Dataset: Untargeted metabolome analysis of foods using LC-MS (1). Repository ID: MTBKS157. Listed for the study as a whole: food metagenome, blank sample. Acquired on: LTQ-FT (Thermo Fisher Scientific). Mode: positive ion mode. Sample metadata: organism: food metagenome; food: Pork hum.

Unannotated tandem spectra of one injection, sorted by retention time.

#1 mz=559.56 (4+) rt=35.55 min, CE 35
++++ (>70%)	455.89,682.84,1987.40
+++ (30-70%)	493.43,531.56,633.72,650.47,683.52,758.51,1960.16,1964.03
++ (10-30%)	379.89,422.83,427.91,449.85,483.94,494.15,551.21,574.68,644.57,688.02,739.77,759.57,854.60,871.59,1909.86,1923.91,1990.08

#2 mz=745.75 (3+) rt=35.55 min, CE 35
++++ (>70%)	663.16,700.50
+++ (30-70%)	674.11,730.78,734.45,871.62,1980.45
++ (10-30%)	447.47,614.51,624.60,633.74,664.08,683.12,694.39,758.51,893.55,911.64,912.75,970.62,1001.40,1031.52,1049.95,1050.68,1099.71,1324.74,1930.61,1946.36,1951.91

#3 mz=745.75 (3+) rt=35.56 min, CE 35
++++ (>70%)	663.16,700.42,734.33,1996.68
+++ (30-70%)	731.06,871.61,893.65,911.55,1001.42,1049.92,1969.55,1970.28,1983.86
++ (10-30%)	447.54,673.90,682.95,730.41,758.47,944.89,970.62,1324.77,1895.63,1933.66,1937.12,1960.09,1964.19,1972.68,1986.11

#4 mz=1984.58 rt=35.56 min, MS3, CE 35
++++ (>70%)	1935.60,1957.44,1978.70
+++ (30-70%)	1946.10
++ (10-30%)	1901.21,1948.77,1953.06,1959.74
+ (<10%)	1772.64,1799.90,1803.63,1856.72,1869.91,1904.35,1912.09,1930.17,1932.88,1934.31,1963.10,1964.36,1969.29,1970.56,1971.65,1972.70,1974.48,1976.64,1981.70,1982.96

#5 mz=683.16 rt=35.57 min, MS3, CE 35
++++ (>70%)	674.12
++ (10-30%)	614.55,665.66,674.96
+ (<10%)	330.25,560.38,611.76,644.82,649.85,668.96,669.83,676.33

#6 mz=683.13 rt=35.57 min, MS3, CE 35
++++ (>70%)	673.95
+++ (30-70%)	614.47
++ (10-30%)	665.48,674.73
+ (<10%)	235.38,330.30,454.39,493.91,561.13,568.98,569.59,570.80,582.66,597.99,605.73,615.20,620.56,624.85,628.18,633.51,649.45,666.30,669.07

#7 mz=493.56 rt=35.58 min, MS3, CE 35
++++ (>70%)	455.85,484.14
+++ (30-70%)	422.78,460.83,478.31
++ (10-30%)	355.48,440.22,446.46,447.38,450.25,481.91
+ (<10%)	207.78,225.91,234.99,236.08,327.23,379.37,407.90,412.07,413.88,417.29,437.26,450.96,454.46,460.10,472.38,480.31,487.13

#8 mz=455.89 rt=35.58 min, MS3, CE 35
++++ (>70%)	446.46
+++ (30-70%)	422.85
++ (10-30%)	412.78,419.13,437.01,440.37,441.00,443.97,447.60
+ (<10%)	229.26,299.43,336.98,339.07,340.28,356.78,380.15,387.72,408.09,413.43,417.92,421.24,438.49,441.86

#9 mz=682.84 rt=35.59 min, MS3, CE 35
++++ (>70%)	674.17
++ (10-30%)	614.51,665.53
+ (<10%)	235.16,322.38,514.19,557.04,569.02,597.89,601.29,610.33,615.24,619.02,638.49,660.50,666.16,668.85,669.66,675.06

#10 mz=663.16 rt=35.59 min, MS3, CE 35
++++ (>70%)	645.22
+++ (30-70%)	454.45,646.03
++ (10-30%)	225.93,515.69,540.22,597.44,605.56,619.47,637.05,654.70
+ (<10%)	236.20,338.23,339.28,355.27,356.32,411.29,455.22,506.43,516.39,568.40,635.28

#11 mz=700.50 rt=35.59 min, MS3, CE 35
++++ (>70%)	662.81,671.06
+++ (30-70%)	500.25,557.00,565.31,614.37,614.99,663.65,688.65,689.26
++ (10-30%)	376.26,398.57,401.35,406.87,444.05,457.89,515.50,550.50,565.94,600.62,604.26,638.24,646.39,664.28,671.98
+ (<10%)	225.82,454.38,626.34

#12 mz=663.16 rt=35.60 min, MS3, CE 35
++++ (>70%)	645.42
+++ (30-70%)	357.22,454.43,515.55,567.43,646.06,654.31
++ (10-30%)	222.73,340.21,355.32,426.41,434.18,516.29,532.86,539.23,568.61,603.95,606.01,644.11,655.30
+ (<10%)	244.10,288.23,296.23,435.42,550.29,551.46

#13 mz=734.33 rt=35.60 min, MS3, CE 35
++++ (>70%)	645.64,654.96,701.61,721.79
+++ (30-70%)	443.28,531.19,623.35,625.42,656.28,715.87,722.61,723.26
++ (10-30%)	329.22,489.95,533.35,542.29,550.53,560.05,564.55,567.30,610.84,644.72,646.56,652.49,661.67,665.36,674.33
+ (<10%)	231.34

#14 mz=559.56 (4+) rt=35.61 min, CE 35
++++ (>70%)	455.82,493.55,633.64,683.16
+++ (30-70%)	531.55,650.33,688.07,758.49,1969.77
++ (10-30%)	422.78,440.42,446.53,449.83,456.53,487.46,515.47,574.54,644.52,674.19,739.77,741.31,854.60,871.60,872.61,1982.04,1983.47,1984.58,1986.40

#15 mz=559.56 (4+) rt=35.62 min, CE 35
++++ (>70%)	455.73,493.47,633.59,683.14
+++ (30-70%)	422.69,531.44,644.44,650.42,739.65,758.53
++ (10-30%)	379.76,446.39,449.75,483.96,487.45,574.63,612.49,682.11,687.92,741.56,759.58,854.63,871.58,1929.87,1939.64,1970.79,1972.44,1980.19

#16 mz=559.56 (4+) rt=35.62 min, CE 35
++++ (>70%)	455.88,493.64,683.26
+++ (30-70%)	531.58,574.72,633.65,650.39,688.07,758.50,1974.37
++ (10-30%)	422.87,446.41,449.83,487.41,515.44,551.34,644.50,682.47,739.79,741.23,759.50,854.55,871.63,1921.31,1972.32,1993.83,1994.82,1995.85

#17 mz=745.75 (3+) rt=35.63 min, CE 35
++++ (>70%)	700.48,734.38,1049.93,1906.41,1983.93
+++ (30-70%)	663.01,663.66,674.11,730.77,871.54,1001.48,1939.00
++ (10-30%)	447.49,683.28,758.45,893.57,911.57,945.09,1002.24,1031.50,1099.78,1324.88,1325.77,1887.37,1903.82,1928.83,1979.33,1999.97

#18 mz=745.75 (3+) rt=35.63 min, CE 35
++++ (>70%)	663.19,700.36,734.33,1986.20
+++ (30-70%)	674.07,730.72,871.58,893.70,1001.38,1049.91,1933.89,1973.84,1992.23
++ (10-30%)	456.37,624.76,683.18,694.87,758.59,852.25,911.52,970.67,1022.40,1031.24,1324.88,1858.70,1929.22,1981.27,1991.35

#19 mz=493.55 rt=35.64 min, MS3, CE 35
++++ (>70%)	455.70,484.15
+++ (30-70%)	456.47,460.47
++ (10-30%)	457.08,478.34,481.77,482.77
+ (<10%)	183.01,235.17,342.55,355.24,417.12,436.96,454.41,458.67,461.31,468.96

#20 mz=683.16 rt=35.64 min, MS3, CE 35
++++ (>70%)	674.20
++ (10-30%)	614.55,649.50
+ (<10%)	591.30,604.62,606.37,609.54,615.36,617.93,624.39,625.12,626.40,644.82,660.61,665.30,666.01

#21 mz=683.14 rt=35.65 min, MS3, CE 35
++++ (>70%)	674.04
++ (10-30%)	614.49,665.50
+ (<10%)	355.27,436.33,539.78,605.94,620.25,625.03,626.45,644.75,648.57,660.15,669.17

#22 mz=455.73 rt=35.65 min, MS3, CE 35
++++ (>70%)	440.56,446.42
++ (10-30%)	336.96,369.81,412.81,418.01,423.70,447.48
+ (<10%)	137.97,226.01,229.28,307.24,318.34,330.57,342.97,361.56,379.61,388.62,399.88,417.00,419.54,422.75,434.86,437.94,438.97,449.13,454.11

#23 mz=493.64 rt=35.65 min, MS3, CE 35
++++ (>70%)	455.89,484.38
+++ (30-70%)	460.61,478.42
++ (10-30%)	408.56,450.53,456.74,472.77,481.82
+ (<10%)	211.27,227.08,281.17,417.34,423.00,427.98,437.32,438.10,479.11,485.07

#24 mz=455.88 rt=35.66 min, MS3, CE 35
++++ (>70%)	422.64,446.55
+++ (30-70%)	413.10,440.45
++ (10-30%)	262.07,337.00,338.34,417.33,437.46,441.45,444.33,445.17,447.74
+ (<10%)	183.18,226.29,306.24,330.32,343.24,379.71,387.85,424.78,428.32,433.77,434.98

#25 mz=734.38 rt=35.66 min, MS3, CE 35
++++ (>70%)	615.98,674.72,696.30,721.67
+++ (30-70%)	330.49,355.07,454.73,546.50,626.57,645.74,654.48,695.58,716.68,724.45
++ (10-30%)	302.51,331.21,401.42,408.39,498.53,516.56,595.52,617.58,625.69,635.99,644.71,657.50,663.03,719.57

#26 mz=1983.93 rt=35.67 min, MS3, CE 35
++++ (>70%)	1915.53,1962.24,1977.59
+++ (30-70%)	1882.73,1932.25,1952.46,1961.39,1980.36,1984.24
++ (10-30%)	1867.14,1881.17,1896.47,1930.19,1945.19,1950.35,1956.31,1958.65,1963.20,1966.74,1974.61,1978.90
+ (<10%)	1863.64,1903.25,1912.57,1935.49,1955.66,1968.89,1972.88

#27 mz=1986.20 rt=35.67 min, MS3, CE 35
++++ (>70%)	1911.82,1943.81
+++ (30-70%)	1890.08,1937.49,1983.89
++ (10-30%)	1875.53,1901.08,1903.23,1939.71,1942.76,1961.35,1979.25,1979.89
+ (<10%)	1808.44,1885.63,1898.04,1907.76,1914.52,1916.18,1926.88,1938.45,1959.21,1964.27,1966.73,1971.28,1978.31,1983.01,1985.97

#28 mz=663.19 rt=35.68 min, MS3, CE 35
++++ (>70%)	654.59
+++ (30-70%)	645.34,646.03
++ (10-30%)	288.21,366.50,454.46,515.60,520.12,567.17,605.32,636.52,644.60,647.59
+ (<10%)	226.28,355.27,437.21,499.38,549.47,561.32,567.90,615.33,619.56,623.23

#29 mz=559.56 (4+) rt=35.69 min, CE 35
++++ (>70%)	455.82,493.47,683.06
+++ (30-70%)	422.72,531.58,633.65,650.33,683.72,688.09,758.47,1957.85
++ (10-30%)	449.82,487.37,494.19,551.24,574.62,644.44,674.21,682.27,739.65,741.51,871.52,872.58,1902.63,1944.43,1950.50,1991.42,1995.07

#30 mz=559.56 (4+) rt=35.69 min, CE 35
++++ (>70%)	455.77,493.48,682.92
+++ (30-70%)	633.63,683.58,688.06,758.49,1925.35,1986.44
++ (10-30%)	422.69,436.44,440.37,449.88,487.47,515.38,531.46,574.58,606.76,644.55,650.29,739.80,741.60,854.71,871.59,1900.20,1945.73,1967.67,1990.11

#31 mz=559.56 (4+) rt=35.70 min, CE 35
++++ (>70%)	455.78,493.53,682.80
+++ (30-70%)	450.00,633.65,650.32,683.70,758.47,1988.49,1999.41
++ (10-30%)	422.73,446.44,487.40,531.45,532.11,574.50,644.56,687.99,739.51,740.14,741.49,759.51,854.58,871.58,1943.15,1965.64,1987.27,1997.09

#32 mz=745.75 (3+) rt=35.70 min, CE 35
++++ (>70%)	663.24,700.28
+++ (30-70%)	730.76,734.41,871.60,1001.39,1049.95,1908.08,1925.40,1965.50,1982.35
++ (10-30%)	515.43,624.66,654.74,674.11,683.31,758.56,787.84,880.91,893.61,911.59,970.63,1022.81,1050.73,1324.74,1978.97,1985.72,1988.38

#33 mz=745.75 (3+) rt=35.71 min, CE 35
++++ (>70%)	663.12,700.32
+++ (30-70%)	674.21,683.23,730.71,734.28,871.60,893.60,1001.73,1049.94,1324.76,1908.08,1929.62,1967.76,1975.71,1983.39
++ (10-30%)	447.39,694.52,758.42,880.92,911.57,970.65,1001.09,1031.35,1099.63,1968.78,1969.93,1985.59

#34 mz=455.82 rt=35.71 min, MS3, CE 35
++++ (>70%)	422.79,440.51,446.42
+++ (30-70%)	418.35,434.87,441.18
++ (10-30%)	230.24,291.57,374.10,413.08,437.50,438.16,447.49,448.59
+ (<10%)	227.16,229.34,235.29,302.25,337.28,370.46,379.28,380.11,400.20,417.11,424.20,435.61,436.45,445.15

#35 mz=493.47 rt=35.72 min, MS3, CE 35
++++ (>70%)	455.98,484.39
+++ (30-70%)	422.79,478.57,481.78
++ (10-30%)	315.56,364.38,436.78,441.65,454.67,460.37,472.75,476.06
+ (<10%)	226.06,235.97,271.32,348.21,417.73,421.75,450.44,456.91,457.84,461.04,485.19

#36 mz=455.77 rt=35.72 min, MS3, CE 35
++++ (>70%)	440.49,446.30
+++ (30-70%)	327.78,379.80,399.96,422.73
++ (10-30%)	225.92,416.77,420.89,434.71,447.30
+ (<10%)	183.08,229.26,264.09,337.56,338.22,374.18,388.22,413.63,418.87,437.29,439.42,451.69

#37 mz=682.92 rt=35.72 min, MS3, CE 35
++++ (>70%)	674.12
++ (10-30%)	614.56,665.51
+ (<10%)	509.38,529.59,533.63,564.21,565.05,578.17,598.26,605.20,606.51,632.40,633.78,634.46,644.95,660.29,668.99,670.50

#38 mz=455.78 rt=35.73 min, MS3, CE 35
++++ (>70%)	446.54
+++ (30-70%)	422.73,440.71
++ (10-30%)	379.63,398.17,419.42,444.48,447.51
+ (<10%)	183.18,230.04,336.89,355.21,357.38,370.78,374.15,388.39,399.11,417.80,418.54,437.30,441.81,449.31

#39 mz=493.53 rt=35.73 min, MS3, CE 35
++++ (>70%)	455.77
+++ (30-70%)	460.60,478.61,484.41
++ (10-30%)	417.70,456.43,469.43
+ (<10%)	235.24,277.09,312.08,340.62,344.20,437.17,444.38,449.80,461.26,464.05,472.64,473.57,480.42,481.52,485.34

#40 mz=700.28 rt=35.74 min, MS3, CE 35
++++ (>70%)	663.22
+++ (30-70%)	671.53
++ (10-30%)	454.52,601.06,604.44,650.24,654.92,663.99,689.09
+ (<10%)	252.00,258.22,348.31,458.57,548.40,556.67,614.45,615.26,625.23,628.05,638.74,644.20,648.68,657.03,664.68,692.32

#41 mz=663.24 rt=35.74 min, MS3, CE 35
++++ (>70%)	645.69
+++ (30-70%)	454.22,515.57,654.08
++ (10-30%)	288.32,355.37,567.34,581.08,606.51,619.29,640.51,644.57,646.38
+ (<10%)	367.19,422.44,452.26,468.56,486.41,568.00,605.55,614.91

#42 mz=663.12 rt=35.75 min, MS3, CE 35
++++ (>70%)	453.29,645.69,654.52
+++ (30-70%)	355.52,515.48,539.22,567.33,605.67,646.69
++ (10-30%)	226.10,267.89,339.37,454.40,550.49,606.28,644.57
+ (<10%)	209.17,436.59,504.54,552.40

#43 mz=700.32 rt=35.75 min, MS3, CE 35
++++ (>70%)	663.00
+++ (30-70%)	564.88,565.60,656.97,689.03
++ (10-30%)	379.28,391.76,601.50,614.11,645.00,670.95
+ (<10%)	394.23,454.11,458.22,516.78,615.66,654.55,663.63,672.36

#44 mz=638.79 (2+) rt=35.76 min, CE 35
++++ (>70%)	617.30,660.26
+++ (30-70%)	746.34,1015.49,1130.46
++ (10-30%)	503.36,513.24,531.20,621.12,902.39,998.24
+ (<10%)	262.13,375.19,577.36,599.43,600.30,621.94,624.47,629.19,642.20,643.14,696.92,751.32,774.28,859.34,885.38,1041.56,1113.45

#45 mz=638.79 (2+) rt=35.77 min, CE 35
++++ (>70%)	617.31,660.29
+++ (30-70%)	746.33
++ (10-30%)	513.26,531.23,618.30,621.30,661.37,902.29,1015.50,1130.43,1131.50
+ (<10%)	262.16,375.32,495.35,503.31,532.25,624.35,630.04,642.30,643.25,747.30,774.36,860.45,885.36,903.32,998.44,1113.22

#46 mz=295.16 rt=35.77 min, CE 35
++++ (>70%)	136.01,278.16
++ (10-30%)	249.13,277.19
+ (<10%)	118.98,132.07,250.05

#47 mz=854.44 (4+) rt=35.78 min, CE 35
++++ (>70%)	926.84
+++ (30-70%)	987.54,1053.14
++ (10-30%)	607.47,608.47,618.17,625.49,717.31,721.91,722.56,739.43,1075.38,1265.59,1863.89,1883.67,1919.17,1939.92,1944.24,1961.16,1966.13,1971.24,1971.92,1988.92,1996.17
+ (<10%)	705.40,1874.02,1975.78,1997.23

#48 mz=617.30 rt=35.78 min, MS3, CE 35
++++ (>70%)	356.20,471.34
+++ (30-70%)	243.03,375.18,600.36
++ (10-30%)	262.27,357.28,453.93,582.31,599.38
+ (<10%)	208.97,225.07,226.02,244.28,304.45,327.86,337.95,339.29,412.49,436.59,450.53,472.21,488.22,503.27,564.05,564.97,565.76,583.53

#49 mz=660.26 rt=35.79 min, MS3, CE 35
++++ (>70%)	642.28
+++ (30-70%)	643.30
++ (10-30%)	444.39,624.32
+ (<10%)	224.46,297.15,303.47,346.05,370.98,418.33,424.27,426.15,445.48,464.37,466.25,524.52,528.24,541.45,546.10,559.11,598.02,607.18,615.50,625.29

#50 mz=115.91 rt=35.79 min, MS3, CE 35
++++ (>70%)	69.95

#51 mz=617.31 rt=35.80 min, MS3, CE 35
++++ (>70%)	471.24
+++ (30-70%)	356.30,375.28,599.33
++ (10-30%)	243.09,582.29,600.22
+ (<10%)	226.12,243.94,338.10,339.00,357.22,436.46,437.09,453.70,454.38,472.06,488.22,489.24,512.70,565.31,583.27
